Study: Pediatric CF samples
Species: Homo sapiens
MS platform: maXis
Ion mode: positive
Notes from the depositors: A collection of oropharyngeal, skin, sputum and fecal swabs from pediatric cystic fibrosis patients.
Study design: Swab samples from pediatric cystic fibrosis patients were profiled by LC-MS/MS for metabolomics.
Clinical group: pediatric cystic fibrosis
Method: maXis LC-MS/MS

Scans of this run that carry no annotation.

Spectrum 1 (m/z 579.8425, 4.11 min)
strong (>30%): 89.0548 133.0819 177.1090
medium (5-30%): 134.0861 144.0732 155.0972 166.0871 188.1003 210.1131 221.1345 232.1262 239.1449 265.1593 283.1726 337.1026 366.1375 496.1837 496.6838

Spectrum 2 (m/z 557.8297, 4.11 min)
strong (>30%): 133.0823 177.1087
medium (5-30%): 89.0550 134.0847 144.0731 155.0959 166.0870 188.1010 221.1348 239.1506 283.1738 309.1888 327.2007 337.1019
weak (<5%): 124.0764 210.1137 349.1761 549.3251

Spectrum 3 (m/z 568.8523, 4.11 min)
strong (>30%): 133.0820 177.1081
medium (5-30%): 89.0549 102.0623 124.0763 131.0668 134.0858 155.0962 166.0850 175.0945 178.1114 188.0998 199.1234 221.1353 283.1708 309.1902 327.1984 353.2151

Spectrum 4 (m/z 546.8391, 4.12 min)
strong (>30%): 337.1023
medium (5-30%): 133.0829 233.0753 338.1056

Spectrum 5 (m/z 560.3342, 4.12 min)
strong (>30%): 89.0550 133.0820 177.1082
medium (5-30%): 102.0621 124.0761 131.0664 134.0852 144.0725 166.0870 175.0913 221.1360 239.1445 266.1618 283.1707 337.1017 351.1729 515.1563 557.3008

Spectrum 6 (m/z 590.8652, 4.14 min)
strong (>30%): 133.0822 177.1088 221.1358
medium (5-30%): 87.0388 89.0551 102.0634 155.0942 175.0931 188.1016 199.1215 219.1202 239.1483 265.1608 283.1732 309.1880 337.1006 353.2156 365.1313

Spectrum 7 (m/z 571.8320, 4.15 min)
strong (>30%): 177.1083 365.1348
medium (5-30%): 89.0543 133.0811 134.0914 166.0864 221.1333 283.1713 366.1322
weak (<5%): 233.0743 239.1478

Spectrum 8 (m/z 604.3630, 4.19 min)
strong (>30%): 133.0822 177.1082
medium (5-30%): 87.0395 89.0548 102.0624 131.0674 134.0861 146.0903 175.0929 199.1253 221.1368 265.1600 277.1070 283.1726 327.1960
weak (<5%): 118.0872 166.0840 365.1338

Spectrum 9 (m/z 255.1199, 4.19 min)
strong (>30%): 105.0284 149.0555
medium (5-30%): 106.0331
weak (<5%): 199.0406

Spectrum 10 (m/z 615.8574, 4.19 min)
strong (>30%): 89.0548 133.0806 177.1096 277.1013
medium (5-30%): 113.0543 117.0846 175.0929 178.1125 199.1239 221.1365 265.1714 283.1713 309.1819 327.1961 337.1056 397.2468 497.1884 615.8536

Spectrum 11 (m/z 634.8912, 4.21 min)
strong (>30%): 133.0818 177.1085
medium (5-30%): 89.0554 131.0662 134.0849 178.1112 199.1205 210.1131 221.1347 239.1484 243.1499 265.1589 283.1741 309.1880 327.2003 353.2108 397.2411 633.3444

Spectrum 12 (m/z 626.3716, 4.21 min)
strong (>30%): 133.0815 177.1087
medium (5-30%): 89.0558 111.0721 117.0852 134.0894 146.0919 166.0826 175.0882 199.1194 219.1222 221.1333 265.1618 283.1732 327.2067 337.1029 623.8560 624.3679

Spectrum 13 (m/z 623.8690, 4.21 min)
strong (>30%): 133.0820 177.1082
medium (5-30%): 89.0549 117.0851 124.0773 134.0832 144.0700 146.0892 155.0976 175.0907 188.1002 199.1205 221.1344 232.1286 265.1599 283.1714 327.2035 622.0219

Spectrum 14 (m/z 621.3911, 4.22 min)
strong (>30%): 133.0832 177.1095 277.1065 337.1019 365.1344
medium (5-30%): 89.0541 144.0742 155.0945 183.0591 188.1004 221.1344 265.1609 280.1508 305.1284 309.1623 309.1861 581.2244 612.8676

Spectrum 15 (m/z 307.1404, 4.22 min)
strong (>30%): 191.0557 209.0667
medium (5-30%): 155.0343 173.0437 210.0670 227.0768

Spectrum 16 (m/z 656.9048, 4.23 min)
strong (>30%): 133.0819 177.1092
medium (5-30%): 89.0550 131.0666 134.0858 155.0949 166.0858 175.0939 219.1204 221.1335 239.1472 265.1583 283.1712 327.2041 353.2140 655.3463
weak (<5%): 199.1225

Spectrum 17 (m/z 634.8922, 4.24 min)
strong (>30%): 133.0815 177.1094 221.1385 337.0988
medium (5-30%): 103.0351 117.0851 155.0663 155.0968 175.0945 239.1426 283.1748 309.1837 315.1584 321.1330 365.1320 632.8531 633.3470 634.8981

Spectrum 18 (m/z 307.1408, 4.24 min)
strong (>30%): 209.0656
medium (5-30%): 173.0461 191.0557 227.0771

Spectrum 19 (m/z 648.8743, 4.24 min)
strong (>30%): 337.1021
medium (5-30%): 89.0543 133.0816 177.1075 338.1055
weak (<5%): 149.0557

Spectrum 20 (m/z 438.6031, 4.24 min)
strong (>30%): 133.0813 177.1087
medium (5-30%): 87.0379 89.0554 102.0622 117.0902 124.0770 137.0594 144.0653 166.0850 209.0689 221.1344 241.1363 283.0394 283.1683 325.1660 343.1790 436.2278

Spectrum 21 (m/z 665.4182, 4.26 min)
strong (>30%): 133.0817 177.1092
medium (5-30%): 89.0540 188.1002 199.1214 221.1367 232.1258 239.1461 243.1488 283.1729 327.1973 349.1945 351.2056 397.2407 656.9065 657.4017 659.3790 665.4188

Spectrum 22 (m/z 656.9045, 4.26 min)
strong (>30%): 133.0829 177.1102 221.1310
medium (5-30%): 89.0544 103.0347 117.0866 134.0876 166.0833 175.0925 184.0753 239.1456 243.1501 245.1402 291.1549 309.1854 654.3427 655.2429 655.3527

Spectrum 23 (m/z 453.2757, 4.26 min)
strong (>30%): 89.0543 133.0812 177.1076
medium (5-30%): 80.0500 102.0632 124.0770 155.0957 188.0968 195.1203 221.1348 239.1482 265.1558 283.1737 393.2078 437.2269 451.2260 451.2629 453.2814

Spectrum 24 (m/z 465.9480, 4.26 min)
strong (>30%): 89.0547 133.0826 177.1090
medium (5-30%): 102.0613 124.0751 134.0814 144.0730 166.0855 174.0669 175.0929 188.0995 221.1351 239.1443 240.1066 283.1742 305.1546 349.1832 437.2366

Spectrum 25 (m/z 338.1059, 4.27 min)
strong (>30%): 77.0320 105.0292 105.0665 111.0756 121.0609 125.1000 131.0570 134.0929 149.0554 159.0437 160.9889 175.0733 199.0400 216.0240 216.1185 225.0627 237.0607 336.1783

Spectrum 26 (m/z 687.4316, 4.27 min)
strong (>30%): 133.0819 177.1087
medium (5-30%): 89.0544 144.0740 166.0865 175.0937 188.1002 199.1259 210.1138 221.1352 232.1280 239.1457 265.1619 283.1722 309.1887 327.2031 679.4228 687.4345

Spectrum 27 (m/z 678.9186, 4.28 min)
strong (>30%): 337.1031 365.1342
medium (5-30%): 89.0547 133.0819 177.1068 181.0495 221.1318 338.1067 366.1384
weak (<5%): 367.1433 677.3633

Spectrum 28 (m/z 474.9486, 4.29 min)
strong (>30%): 133.0820 177.1087
medium (5-30%): 89.0540 124.0748 144.0731 155.0920 166.0840 219.1158 221.1342 222.1433 239.1454 265.1591 267.1564 283.1716 309.1854 419.2291 435.2141 463.2504

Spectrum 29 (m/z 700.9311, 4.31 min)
strong (>30%): 133.0811 177.1101 221.1364
medium (5-30%): 117.0856 131.0695 159.0994 163.0690 168.1035 175.0939 188.0994 199.0551 265.1619 283.1687 327.1991 337.1037 353.2109 383.2110 573.3491

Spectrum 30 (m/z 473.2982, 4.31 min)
strong (>30%): 89.0550 133.0817 177.1101 261.1074
medium (5-30%): 102.0644 131.0668 146.0898 149.0554 221.1370 233.0790 265.1373 283.1693 327.1946 377.1817 393.2088 470.2748 471.1591 471.2181

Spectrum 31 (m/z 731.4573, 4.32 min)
strong (>30%): 133.0824 177.1080 221.1352
medium (5-30%): 89.0547 144.0727 166.0860 175.0926 188.1006 199.1218 219.1189 232.1256 243.1464 283.1719 397.2421 722.9410 723.4478 725.4196 731.4648

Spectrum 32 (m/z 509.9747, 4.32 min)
strong (>30%): 89.0550 133.0822 177.1094 221.1357
medium (5-30%): 102.0616 144.0724 146.0902 166.0862 175.0906 188.0993 210.1106 232.1273 265.1591 283.1739 284.1742 309.1887 327.1995 481.2669

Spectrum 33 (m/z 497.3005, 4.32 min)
strong (>30%): 89.0554 133.0820 177.1076
medium (5-30%): 102.0633 124.0767 131.0685 144.0726 146.0887 155.0948 175.0931 188.0966 199.1210 221.1359 239.1446 265.1631 283.1733 289.1017
weak (<5%): 135.0891

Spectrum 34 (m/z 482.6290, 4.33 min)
strong (>30%): 89.0546 133.0822 177.1097
medium (5-30%): 102.0617 131.0614 134.0854 144.0726 175.0896 221.1377 233.0761 271.1113 284.1736 331.2150 337.1024 383.1745 392.2015 418.2224 426.1762

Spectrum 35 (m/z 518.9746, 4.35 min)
strong (>30%): 89.0550 133.0827 177.1090
medium (5-30%): 87.0393 102.0640 124.0773 131.0674 144.0712 155.0952 166.0850 175.0920 178.1125 188.1004 210.1081 221.1356 239.1481 265.1599 283.1728

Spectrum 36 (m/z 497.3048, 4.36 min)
strong (>30%): 133.0825 177.1103
medium (5-30%): 89.0551 113.0587 117.0866 123.0384 124.0749 184.0721 221.1324 233.0740 239.1468 247.0835 254.1413 283.1747 289.1039 342.1372 345.0522 495.2501

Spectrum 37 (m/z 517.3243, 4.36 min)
strong (>30%): 89.0547 133.0817 177.1080
medium (5-30%): 102.0641 124.0761 131.0660 134.0845 144.0730 146.0893 155.0962 166.0841 175.0940 178.1136 221.1352 239.1458 265.1607 283.1753 437.2332

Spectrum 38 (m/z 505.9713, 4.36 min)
strong (>30%): 89.0549 133.0819 177.1085
medium (5-30%): 87.0399 102.0615 124.0755 131.0681 134.0846 155.0963 178.1105 199.1209 221.1343 233.0750 239.1469 283.1725
weak (<5%): 161.1159 265.1624 337.1049

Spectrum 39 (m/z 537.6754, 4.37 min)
strong (>30%): 133.0820 177.1089
medium (5-30%): 89.0550 102.0647 117.0863 124.0758 134.0851 144.0723 155.0959 166.0859 175.0910 188.0992 221.1335 232.1270 239.1472 265.1623 283.1718 393.2091

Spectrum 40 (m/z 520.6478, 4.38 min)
strong (>30%): 89.0554 133.0819 177.1086
medium (5-30%): 87.0386 102.0622 124.0762 134.0849 144.0725 155.0949 166.0864 181.0485 195.1187 221.1358 239.1436 283.1774 337.1013 338.1042 393.2056

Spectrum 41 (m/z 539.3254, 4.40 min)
strong (>30%): 133.0816 177.1090
medium (5-30%): 87.0401 89.0547 102.0624 124.0778 131.0667 146.0900 155.0976 168.1025 178.1119 210.1124 221.1360 239.1447 265.1616 283.1737 337.1072
weak (<5%): 117.0875

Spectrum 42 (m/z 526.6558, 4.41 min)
strong (>30%): 133.0820 177.1096
medium (5-30%): 89.0553 134.0863 135.0892 146.0918 175.0926 177.0731 178.1148 217.0846 221.1372 254.1539 265.1582 284.1765 317.1127 337.0995 365.1268 459.2886

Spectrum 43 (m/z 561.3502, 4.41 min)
strong (>30%): 133.0822 177.1084
medium (5-30%): 87.0400 89.0549 117.0888 144.0733 166.0861 175.0948 188.0993 199.1216 219.1179 221.1354 239.1449 265.1635 283.1745 309.1889 317.1096 337.0986

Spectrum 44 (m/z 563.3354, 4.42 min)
strong (>30%): 133.0823 177.1093
medium (5-30%): 89.0547 102.0624 124.0775 134.0849 144.0721 146.0898 155.0934 166.0865 199.1206 210.1132 221.1352 239.1463 265.1628 283.1735 327.1974 337.1005

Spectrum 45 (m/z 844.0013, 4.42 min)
strong (>30%): 133.0819 177.1089 221.1347 841.5217 842.0237 844.0027
medium (5-30%): 89.0553 175.0963 188.1011 199.1228 219.1176 254.1396 265.1636 283.1725 309.1851 441.2718 833.0018 835.4826

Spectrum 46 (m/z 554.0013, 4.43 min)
strong (>30%): 89.0548 133.0823 177.1088
medium (5-30%): 102.0637 117.0849 131.0646 134.0849 144.0741 155.0950 175.0955 178.1161 210.1129 221.1347 265.1607 283.1730 327.1990 551.3113
weak (<5%): 349.1881

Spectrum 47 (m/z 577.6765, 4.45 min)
strong (>30%): 89.0549 133.0818 177.1086 365.1350
medium (5-30%): 87.0392 102.0631 124.0764 131.0665 134.0852 146.0900 166.0859 178.1120 221.1348 239.1467 265.1641 283.1745 337.1021 366.1368

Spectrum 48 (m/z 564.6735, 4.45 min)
strong (>30%): 133.0819 177.1077
medium (5-30%): 87.0387 89.0555 102.0623 117.0872 124.0781 134.0859 155.0936 166.0824 175.0915 178.1171 221.1358 265.1651 283.1744 316.1079 337.0992 365.1420

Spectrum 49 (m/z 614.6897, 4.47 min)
strong (>30%): 133.0823 177.1088 221.1353
medium (5-30%): 89.0551 102.0628 124.0770 144.0729 146.0905 155.0951 166.0868 175.0930 188.1005 199.1216 210.1140 232.1251 254.1411 265.1624 283.1719

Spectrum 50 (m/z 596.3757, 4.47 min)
strong (>30%): 133.0821 177.1082
medium (5-30%): 89.0541 102.0627 124.0776 131.0656 134.0838 146.0901 155.0961 166.0872 178.1114 221.1341 239.1470 283.1719 327.1990 345.1668 593.3273 594.3289

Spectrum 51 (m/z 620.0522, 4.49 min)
strong (>30%): 133.0816 177.1093 221.1346
medium (5-30%): 87.0387 89.0544 131.0662 146.0915 155.0971 166.0853 175.0942 188.0992 199.1229 219.1206 232.1265 239.1494 265.1625 283.1712 365.1361

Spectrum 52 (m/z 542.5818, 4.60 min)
strong (>30%): 133.0820 177.1090
medium (5-30%): 87.0404 89.0545 102.0640 124.0763 134.0847 146.0900 155.0972 221.1362 239.1480 265.1627 283.1728 337.1003 349.1775
weak (<5%): 80.0479 144.0720 525.2867

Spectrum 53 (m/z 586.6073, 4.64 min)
strong (>30%): 133.0821 177.1084
medium (5-30%): 87.0382 89.0547 102.0632 124.0768 131.0660 134.0845 144.0735 146.0895 155.0946 166.0866 175.0898 188.0986 199.1199 221.1347 265.1617 283.1711

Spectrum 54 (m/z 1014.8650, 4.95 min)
strong (>30%): 133.0816 177.1084 221.1374
medium (5-30%): 87.0398 89.0552 117.0852 131.0688 161.1122 175.0920 199.1212 243.1458 265.1602 276.1526 283.1708 309.1853 353.2136 397.2337 683.4505

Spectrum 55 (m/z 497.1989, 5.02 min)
strong (>30%): 261.1068
medium (5-30%): 117.0669 175.1107 257.1050 259.0912 262.1105 317.1332 377.1559 437.1775 497.1958
weak (<5%): 177.1090 438.1854

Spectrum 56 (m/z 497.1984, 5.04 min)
strong (>30%): 261.1064
medium (5-30%): 259.0914 262.1103 317.1340 377.1578 437.1735 497.1979
weak (<5%): 117.0663 175.1042 235.1324 438.1799

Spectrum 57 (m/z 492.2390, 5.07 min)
strong (>30%): 259.0915
medium (5-30%): 95.0467 129.0643 131.0821 133.0991 163.0730 173.0894 175.1081 176.1155 235.1291 259.1365 260.0952 261.1062 297.1233
weak (<5%): 121.0631 167.1019 247.1328 278.0929

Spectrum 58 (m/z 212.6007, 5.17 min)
strong (>30%): 105.0294 149.0550
medium (5-30%): 77.0394 95.0799 104.9947 106.0330 109.0972 134.0071 150.9987 152.0161 159.0282 169.0732 191.0224 193.0493 193.0746 201.0778 205.0390 211.0818

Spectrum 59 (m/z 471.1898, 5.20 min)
strong (>30%): 245.0663 261.1080
medium (5-30%): 209.0526 233.0767 247.0878 247.1427 262.1111 263.0794 283.0815 301.0919 319.1057 471.1867
weak (<5%): 145.0960 215.0201 227.1200 285.0987

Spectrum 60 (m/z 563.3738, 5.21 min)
strong (>30%): 563.3735
weak (<5%): 87.0369 89.0553 115.0706 133.0834 177.1089 183.1100 211.1300 221.1384 233.0787 261.1124 269.1249 305.1417 306.1530 323.1476 323.1958 337.1016 561.3450
